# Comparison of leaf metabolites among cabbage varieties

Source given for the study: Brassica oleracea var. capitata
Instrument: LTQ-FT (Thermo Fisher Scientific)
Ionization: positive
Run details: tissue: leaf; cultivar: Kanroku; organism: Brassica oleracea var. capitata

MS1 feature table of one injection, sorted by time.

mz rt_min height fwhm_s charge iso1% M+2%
308.000 52.57 4.2e4 15 - - -
1385.827 52.57 2.1e4 12 - - -
397.383 52.57 1.4e4 57 - - -
844.629 52.57 8.6e3 15 - - -
887.559 52.57 6.2e3 8 - - -
493.117 52.59 2.9e4 29 - - -
1215.566 52.59 2.3e4 25 - - -
843.656 52.59 1.3e4 54 - - -
608.252 52.62 1.6e4 20 - - -
607.326 52.62 1.0e4 17 - - -
999.291 52.62 9.1e3 22 - - -
1121.642 52.64 2.2e4 105 - - -
655.276 52.64 1.7e4 38 - - -
235.165 52.64 1.5e4 14 - - -
616.502 52.64 1.3e4 31 - - -
1066.642 52.64 1.3e4 14 - - -
606.284 52.64 1.0e4 16 - - -
1123.825 52.64 9.9e3 12 - - -
1140.734 52.64 9.5e3 14 - - -
724.343 52.64 9.0e3 9 - - -
608.307 52.67 3.4e4 23 1 23 -
1213.580 52.67 1.5e4 14 1 119 -
818.915 52.67 1.3e4 12 - - -
704.211 52.67 1.3e4 28 - - -
609.238 52.67 1.1e4 53 - - -
1386.829 52.67 9.0e3 17 - - -
1101.633 52.67 8.6e3 50 - - -
382.038 52.67 7.4e3 20 - - -
607.313 52.70 4.7e4 26 1 50 17
1123.752 52.70 4.3e4 240 - - -
607.249 52.70 3.0e4 19 - - -
639.281 52.70 8.7e3 8 - - -
843.699 52.70 8.5e3 20 - - -
816.608 52.70 5.5e3 11 - - -
799.534 52.72 2.6e4 28 - - -
1216.570 52.72 2.3e4 20 1 41 -
1114.726 52.72 1.1e4 31 - - -
657.265 52.72 8.7e3 9 - - -
381.035 52.75 4.3e4 20 - - -
815.508 52.75 1.4e4 12 - - -
842.591 52.75 9.3e3 26 - - -
997.571 52.75 8.3e3 9 - - -
794.561 52.77 7.3e3 12 - - -
308.000 52.80 3.7e4 15 - - -
309.998 52.80 3.0e4 25 - - -
781.559 52.80 9.1e3 18 - - -
1107.711 52.80 7.4e3 15 - - -
865.658 52.82 1.5e4 72 - - -
1140.580 52.82 1.4e4 123 1 81 -
648.352 52.82 1.4e4 9 - - -
1140.698 52.82 1.1e4 12 - - -
235.188 52.82 5.7e3 14 - - -
1384.399 52.85 1.5e4 51 - - -
1014.499 52.85 1.4e4 77 - - -
1442.401 52.85 1.0e4 14 - - -
1012.305 52.85 6.8e3 8 - - -
1451.952 52.87 1.0e4 20 - - -
377.047 52.90 1.5e4 23 - - -
607.281 52.93 3.1e4 16 - - -
381.029 52.93 8.2e3 16 - - -
703.213 52.95 1.9e4 133 - - -
1125.762 52.95 1.2e4 162 - - -
223.493 52.95 8.1e3 43 - - -
235.165 52.98 3.1e4 20 - - -
397.383 52.98 1.7e4 45 - - -
740.522 52.98 1.0e4 6 - - -
811.375 52.98 8.6e3 30 - - -
1139.576 53.00 1.7e4 51 - - -
359.752 53.00 1.3e4 23 - - -
1139.730 53.00 1.1e4 49 - - -
235.166 53.03 3.0e4 10 - - -
726.299 53.03 1.7e4 36 - - -
1444.405 53.03 1.0e4 29 - - -
817.660 53.06 3.7e4 58 1 30 -
850.252 53.06 2.1e4 43 - - -
430.371 53.06 1.9e4 38 - - -
842.694 53.06 9.3e3 15 - - -
1124.538 53.08 2.1e4 15 - - -
376.021 53.08 1.9e4 25 - - -
1123.794 53.08 1.5e4 73 - - -
797.597 53.11 1.5e4 30 - - -
610.297 53.11 1.3e4 43 - - -
801.549 53.14 1.7e4 20 - - -
1118.652 53.14 1.3e4 104 - - -
738.507 53.14 1.1e4 19 - - -
556.173 53.14 9.6e3 20 - - -
810.341 53.14 7.9e3 15 - - -
728.332 53.14 7.6e3 18 - - -
728.366 53.17 4.1e4 104 - - -
539.621 53.17 1.3e4 10 - - -
269.815 53.17 1.3e4 15 - - -
838.638 53.17 1.2e4 10 - - -
1373.381 53.17 1.2e4 12 - - -
702.184 53.17 6.2e3 8 - - -
308.000 53.20 4.0e4 31 - - -
810.939 53.20 9.2e3 13 - - -
1126.622 53.20 7.1e3 34 - - -
381.035 53.22 4.3e4 17 1 12 -
842.653 53.22 9.2e3 20 - - -
810.958 53.22 5.7e3 18 - - -
